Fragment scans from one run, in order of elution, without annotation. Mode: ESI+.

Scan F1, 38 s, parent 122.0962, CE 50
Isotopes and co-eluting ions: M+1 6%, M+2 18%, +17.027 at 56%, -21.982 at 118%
```
(44.798,6)
(122.096,100)
```

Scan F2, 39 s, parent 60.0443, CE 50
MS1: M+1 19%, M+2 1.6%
```
(42.034,1)
(43.018,33)
(60.044,100)
```

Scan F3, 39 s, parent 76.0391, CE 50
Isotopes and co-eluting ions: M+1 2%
```
(70.473,32)
(76.039,100)
```

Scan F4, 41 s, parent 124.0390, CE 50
```
(124.040,100)
(124.059,36)
(124.076,35)
(124.087,26)
```

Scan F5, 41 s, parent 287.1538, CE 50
```
(94.855,19)
(97.005,36)
(98.903,15)
(177.067,68)
(180.080,100)
(181.088,22)
(240.238,16)
```

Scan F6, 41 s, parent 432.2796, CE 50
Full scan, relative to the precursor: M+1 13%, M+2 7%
```
(102.937,87)
(106.812,79)
(172.817,93)
(181.131,100)
```

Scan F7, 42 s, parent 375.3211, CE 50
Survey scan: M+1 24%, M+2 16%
```
(68.407,100)
(73.740,97)
(74.381,96)
(270.882,98)
```

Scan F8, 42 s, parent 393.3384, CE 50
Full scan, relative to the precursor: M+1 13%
```
(51.367,18)
(59.125,18)
(59.378,17)
(74.185,16)
(104.147,16)
(205.878,17)
(322.253,100)
```

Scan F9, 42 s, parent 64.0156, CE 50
```
(55.502,100)
```

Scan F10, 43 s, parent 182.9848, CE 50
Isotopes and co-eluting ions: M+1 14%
```
(48.762,93)
(126.425,88)
(144.732,97)
(147.560,100)
```

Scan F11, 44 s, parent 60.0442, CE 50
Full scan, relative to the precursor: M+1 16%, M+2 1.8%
```
(42.034,1)
(43.018,33)
(60.044,100)
```

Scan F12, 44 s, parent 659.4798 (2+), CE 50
```
(143.232,90)
(196.455,95)
(238.742,100)
```

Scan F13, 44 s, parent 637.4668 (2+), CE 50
```
(133.086,100)
(158.124,81)
(168.126,79)
(294.126,84)
(699.790,91)
```

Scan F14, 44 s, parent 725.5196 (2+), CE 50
```
(177.112,100)
(228.429,95)
```

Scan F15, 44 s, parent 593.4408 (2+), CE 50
```
(133.086,88)
(138.036,86)
(229.738,84)
(484.871,74)
(831.577,100)
```

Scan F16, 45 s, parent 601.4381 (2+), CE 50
```
(125.323,61)
(133.086,100)
(166.346,63)
(213.661,53)
(246.560,59)
(550.723,62)
(894.382,87)
```

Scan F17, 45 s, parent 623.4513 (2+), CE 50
```
(133.086,100)
(182.204,70)
(386.421,76)
(1015.197,86)
```

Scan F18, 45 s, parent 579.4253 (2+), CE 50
```
(135.485,90)
(156.225,84)
(173.709,83)
(208.624,100)
(228.420,88)
(386.269,89)
(466.022,97)
```

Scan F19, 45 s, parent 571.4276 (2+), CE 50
```
(169.164,75)
(228.435,100)
```

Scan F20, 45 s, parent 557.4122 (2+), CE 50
```
(125.503,55)
(133.085,100)
(139.418,51)
(199.838,53)
(265.375,53)
(411.387,59)
(861.855,62)
```

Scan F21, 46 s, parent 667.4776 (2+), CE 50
```
(146.394,75)
(160.995,69)
(228.209,72)
(228.415,100)
(562.412,89)
(1160.122,88)
(1289.049,93)
```

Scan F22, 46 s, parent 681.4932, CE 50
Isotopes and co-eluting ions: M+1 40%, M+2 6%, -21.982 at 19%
```
(89.060,100)
(133.085,37)
(325.079,29)
(369.944,31)
(516.071,27)
```

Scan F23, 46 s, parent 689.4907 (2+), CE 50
```
(157.251,92)
(169.270,90)
(218.314,99)
(254.834,79)
(406.997,100)
(501.904,95)
(564.757,86)
```

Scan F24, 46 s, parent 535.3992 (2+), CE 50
```
(116.561,83)
(188.621,81)
(223.519,99)
(228.433,100)
(409.232,93)
```

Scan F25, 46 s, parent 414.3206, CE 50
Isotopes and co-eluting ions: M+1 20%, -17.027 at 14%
```
(51.646,77)
(58.306,83)
(59.168,100)
(67.055,81)
(125.238,98)
```

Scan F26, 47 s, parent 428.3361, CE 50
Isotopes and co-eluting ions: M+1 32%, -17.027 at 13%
```
(69.723,81)
(71.459,89)
(95.000,86)
(110.557,86)
(120.768,78)
(120.809,78)
(133.745,95)
(146.251,100)
(326.923,89)
(422.668,77)
```

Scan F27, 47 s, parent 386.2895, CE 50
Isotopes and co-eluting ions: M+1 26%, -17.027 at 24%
```
(64.424,87)
(75.741,86)
(91.906,79)
(124.461,100)
```

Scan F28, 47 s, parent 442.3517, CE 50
```
(59.049,100)
(67.786,48)
(147.856,47)
(200.354,49)
(267.206,49)
```

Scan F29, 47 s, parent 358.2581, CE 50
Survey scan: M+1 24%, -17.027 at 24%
```
(52.252,100)
(62.941,80)
(68.174,85)
(93.070,85)
(125.320,83)
(132.314,98)
(183.376,92)
(283.471,89)
(294.723,88)
```

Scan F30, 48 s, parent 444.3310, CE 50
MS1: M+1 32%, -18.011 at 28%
```
(78.009,91)
(94.783,82)
(98.699,96)
(111.524,100)
```

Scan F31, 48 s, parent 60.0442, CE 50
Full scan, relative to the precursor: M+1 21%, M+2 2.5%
```
(42.034,1)
(43.018,36)
(60.044,100)
```

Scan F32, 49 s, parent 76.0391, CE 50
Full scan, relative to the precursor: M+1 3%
```
(40.004,29)
(76.039,100)
```

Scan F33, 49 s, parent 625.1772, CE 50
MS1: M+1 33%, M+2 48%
```
(477.108,15)
(479.120,14)
(491.123,35)
(492.130,21)
(493.137,100)
(505.136,18)
(506.141,53)
(507.147,24)
(547.148,13)
(551.144,29)
(552.148,72)
(565.152,70)
(566.164,43)
(625.176,61)
```

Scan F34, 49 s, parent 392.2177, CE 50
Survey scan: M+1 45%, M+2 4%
```
(70.601,46)
(73.598,43)
(101.070,43)
(159.951,49)
(255.114,100)
```

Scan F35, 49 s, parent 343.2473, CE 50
```
(51.016,37)
(69.069,34)
(95.085,59)
(255.114,100)
(302.942,39)
```

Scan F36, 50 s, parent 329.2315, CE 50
```
(81.070,21)
(95.086,26)
(116.078,18)
(211.087,44)
(227.118,54)
(239.081,36)
(240.089,79)
(253.096,25)
(255.114,100)
(269.128,40)
(297.125,71)
```

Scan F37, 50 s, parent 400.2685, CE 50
```
(51.162,92)
(55.735,100)
(72.150,86)
(89.049,99)
```

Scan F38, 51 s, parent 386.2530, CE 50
```
(50.905,85)
(53.948,89)
(61.088,92)
(61.092,89)
(88.017,100)
```

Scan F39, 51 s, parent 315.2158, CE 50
```
(210.091,18)
(211.085,26)
(212.092,24)
(226.072,27)
(227.118,44)
(239.081,61)
(240.089,32)
(241.096,78)
(253.097,51)
(254.105,33)
(255.112,100)
(269.128,57)
(283.107,45)
(285.087,32)
```

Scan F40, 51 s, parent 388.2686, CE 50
```
(53.286,68)
(55.608,72)
(60.697,79)
(89.060,100)
(109.870,67)
(124.475,85)
```

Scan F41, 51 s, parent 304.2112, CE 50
```
(58.065,43)
(91.054,100)
(212.237,24)
```

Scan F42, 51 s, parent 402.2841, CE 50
```
(69.938,60)
(74.106,57)
(100.858,60)
(121.111,67)
(159.031,60)
(192.151,58)
(216.794,62)
(221.154,61)
(260.268,60)
(281.056,59)
(283.262,100)
(318.868,57)
(346.660,60)
(359.957,59)
```

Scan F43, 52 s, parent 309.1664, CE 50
```
(57.033,8)
(59.049,100)
(163.918,5)
(309.168,7)
```

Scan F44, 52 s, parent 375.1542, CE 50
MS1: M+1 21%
```
(199.106,66)
(213.101,63)
(255.114,56)
(273.124,68)
(287.139,67)
(347.159,100)
(375.157,57)
```

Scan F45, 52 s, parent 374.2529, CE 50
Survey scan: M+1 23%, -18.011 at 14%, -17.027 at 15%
```
(58.605,77)
(62.805,79)
(82.028,86)
(103.183,86)
(226.532,98)
(273.363,100)
(357.843,85)
```

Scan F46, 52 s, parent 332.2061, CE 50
```
(58.065,35)
(91.054,100)
(240.268,24)
```

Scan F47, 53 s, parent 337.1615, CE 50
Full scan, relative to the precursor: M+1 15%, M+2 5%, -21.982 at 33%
```
(81.077,28)
(169.983,22)
(337.163,100)
```

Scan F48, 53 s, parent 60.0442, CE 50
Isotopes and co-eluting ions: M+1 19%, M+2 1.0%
```
(42.034,1)
(43.018,33)
(60.044,100)
```

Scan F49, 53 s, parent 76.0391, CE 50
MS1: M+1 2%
```
(76.039,100)
```

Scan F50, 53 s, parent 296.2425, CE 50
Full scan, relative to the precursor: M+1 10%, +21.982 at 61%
```
(54.747,96)
(86.141,100)
(204.197,93)
(229.301,97)
```

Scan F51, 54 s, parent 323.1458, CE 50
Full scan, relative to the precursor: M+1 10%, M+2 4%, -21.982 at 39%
```
(52.679,39)
(89.064,52)
(217.031,41)
(323.147,100)
```

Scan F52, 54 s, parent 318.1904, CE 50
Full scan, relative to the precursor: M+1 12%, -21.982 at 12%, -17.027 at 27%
```
(62.922,98)
(91.005,90)
(106.937,87)
(181.991,81)
(246.838,100)
```

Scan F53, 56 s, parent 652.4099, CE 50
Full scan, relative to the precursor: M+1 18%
```
(89.060,100)
(92.101,35)
(119.064,34)
(133.085,53)
(184.073,62)
(231.280,33)
(243.247,33)
(323.166,33)
```

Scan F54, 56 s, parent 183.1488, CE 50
```
(93.015,65)
(97.969,89)
(113.964,100)
(151.058,90)
```

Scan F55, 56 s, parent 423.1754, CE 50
```
(76.093,84)
(234.790,89)
(305.928,89)
(322.736,100)
(374.898,97)
```

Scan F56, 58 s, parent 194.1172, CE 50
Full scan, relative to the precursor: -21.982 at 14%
```
(58.065,26)
(107.049,23)
(135.044,100)
(194.117,58)
```

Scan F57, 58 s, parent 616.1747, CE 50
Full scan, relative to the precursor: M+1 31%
```
(164.956,12)
(278.323,16)
(361.106,12)
(483.129,15)
(497.144,43)
(498.153,77)
(557.166,60)
(616.179,100)
```

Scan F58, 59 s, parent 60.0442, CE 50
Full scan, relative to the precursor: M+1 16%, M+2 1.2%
```
(42.034,2)
(43.018,38)
(60.044,100)
```

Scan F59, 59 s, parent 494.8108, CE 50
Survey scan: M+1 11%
```
(63.016,96)
(70.609,95)
(78.918,93)
(104.252,100)
(222.644,90)
```

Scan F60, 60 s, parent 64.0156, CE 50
```
(40.839,99)
(50.314,100)
```

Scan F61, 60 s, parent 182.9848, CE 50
```
(42.402,20)
(55.485,21)
(58.835,20)
(60.326,20)
(63.629,17)
(73.646,16)
(75.141,18)
(82.438,14)
(92.597,18)
(110.788,18)
(150.055,19)
(151.059,100)
```

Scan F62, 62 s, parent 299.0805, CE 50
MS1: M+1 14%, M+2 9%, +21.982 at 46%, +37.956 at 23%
```
(64.046,80)
(70.060,80)
(75.957,80)
(81.893,74)
(90.025,85)
(110.967,79)
(125.072,75)
(163.045,76)
(180.987,78)
(207.153,86)
(212.002,77)
(236.876,100)
(266.985,78)
(280.347,79)
```

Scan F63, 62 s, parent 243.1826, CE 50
```
(51.364,29)
(77.582,31)
(85.833,32)
(102.092,100)
(123.117,32)
(178.961,31)
```

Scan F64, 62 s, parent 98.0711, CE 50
```
(57.070,100)
(95.954,16)
(98.072,65)
```

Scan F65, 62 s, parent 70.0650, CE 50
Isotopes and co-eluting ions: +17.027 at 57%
```
(57.744,17)
(70.065,100)
```

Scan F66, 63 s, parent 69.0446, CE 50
```
(40.992,15)
(69.045,100)
```

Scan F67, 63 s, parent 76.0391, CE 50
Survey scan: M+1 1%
```
(51.908,23)
(76.039,100)
```

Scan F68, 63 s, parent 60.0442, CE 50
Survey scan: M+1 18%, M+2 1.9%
```
(42.034,2)
(43.018,35)
(60.044,100)
```

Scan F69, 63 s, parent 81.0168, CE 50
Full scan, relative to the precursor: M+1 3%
```
(40.064,8)
(60.903,7)
(65.994,26)
(81.017,100)
```

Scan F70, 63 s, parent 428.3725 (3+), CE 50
```
(152.112,81)
(720.212,90)
(937.786,100)
(981.854,100)
```

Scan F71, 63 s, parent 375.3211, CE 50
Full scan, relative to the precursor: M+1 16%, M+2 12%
```
(57.349,74)
(65.229,88)
(127.244,84)
(128.964,74)
(195.954,100)
(202.501,82)
```

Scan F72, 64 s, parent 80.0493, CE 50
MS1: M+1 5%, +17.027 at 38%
```
(75.690,2)
(80.049,100)
```

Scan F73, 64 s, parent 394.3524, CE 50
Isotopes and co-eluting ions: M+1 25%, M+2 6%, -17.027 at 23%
```
(63.009,90)
(66.467,80)
(66.473,75)
(92.785,79)
(105.648,75)
(113.831,75)
(133.723,75)
(159.327,100)
(394.349,97)
```

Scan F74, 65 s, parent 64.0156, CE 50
```
(45.185,94)
(48.747,85)
(49.997,95)
(50.499,92)
(54.560,100)
(60.444,95)
```

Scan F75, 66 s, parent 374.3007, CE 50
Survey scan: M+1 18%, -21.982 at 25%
```
(56.449,79)
(95.744,92)
(148.219,77)
(229.974,100)
```

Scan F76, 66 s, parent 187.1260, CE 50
```
(48.676,53)
(51.509,59)
(95.141,60)
(119.975,100)
(141.983,55)
(154.628,59)
```

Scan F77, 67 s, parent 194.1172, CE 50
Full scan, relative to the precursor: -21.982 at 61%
```
(58.065,34)
(107.049,20)
(135.044,100)
(194.118,65)
```

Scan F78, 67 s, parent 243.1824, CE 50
```
(77.605,70)
(93.924,67)
(95.161,64)
(102.091,100)
```

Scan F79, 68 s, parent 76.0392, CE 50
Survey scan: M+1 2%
```
(67.595,40)
(76.040,100)
```

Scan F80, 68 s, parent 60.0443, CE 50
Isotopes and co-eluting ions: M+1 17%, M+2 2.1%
```
(42.034,2)
(43.018,37)
(60.044,100)
```

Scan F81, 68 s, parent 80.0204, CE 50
```
(42.034,32)
(51.933,21)
(62.014,73)
(63.022,31)
(63.998,70)
(64.997,65)
(65.001,57)
(80.021,100)
```

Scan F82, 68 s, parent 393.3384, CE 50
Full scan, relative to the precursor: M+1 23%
```
(92.102,22)
(251.166,36)
(322.253,100)
(363.857,27)
```

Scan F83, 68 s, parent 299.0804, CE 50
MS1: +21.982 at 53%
```
(87.507,100)
(95.614,94)
(129.585,99)
(148.237,94)
(200.030,93)
(241.305,89)
(248.838,91)
```

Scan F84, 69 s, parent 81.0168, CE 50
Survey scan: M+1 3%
```
(42.034,3)
(63.006,11)
(64.014,3)
(65.994,17)
(81.017,100)
```

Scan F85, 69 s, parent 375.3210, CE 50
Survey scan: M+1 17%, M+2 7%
```
(50.340,96)
(92.121,78)
(139.413,94)
(179.484,95)
(213.719,100)
(242.934,89)
```

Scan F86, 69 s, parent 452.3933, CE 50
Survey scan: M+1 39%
```
(50.007,71)
(65.086,63)
(89.060,100)
(121.889,67)
(184.962,65)
(209.994,67)
```

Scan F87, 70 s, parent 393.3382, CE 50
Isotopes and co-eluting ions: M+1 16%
```
(65.600,83)
(68.158,96)
(96.611,100)
(130.755,88)
(179.128,87)
(197.019,81)
(219.504,82)
(323.253,98)
```

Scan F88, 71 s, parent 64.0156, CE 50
```
(40.163,100)
```

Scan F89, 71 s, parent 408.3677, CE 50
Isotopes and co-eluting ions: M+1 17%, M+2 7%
```
(75.549,95)
(84.016,100)
(143.515,95)
(177.698,95)
(187.196,99)
```

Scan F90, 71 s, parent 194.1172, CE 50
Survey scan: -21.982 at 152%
```
(65.061,23)
(82.996,22)
(107.050,33)
(135.044,100)
(160.009,26)
(194.118,64)
```

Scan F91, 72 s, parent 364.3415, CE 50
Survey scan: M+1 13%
```
(93.544,83)
(117.905,78)
(228.420,88)
(240.577,95)
(257.234,100)
```

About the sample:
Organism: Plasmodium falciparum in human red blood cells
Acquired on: Thermo Orbitrap Exploris 240
Treatment: vehicle (DMSO)
Strain: PfD7-GFP
Material: red blood cells
Time: 12 h
Health: infected
Sample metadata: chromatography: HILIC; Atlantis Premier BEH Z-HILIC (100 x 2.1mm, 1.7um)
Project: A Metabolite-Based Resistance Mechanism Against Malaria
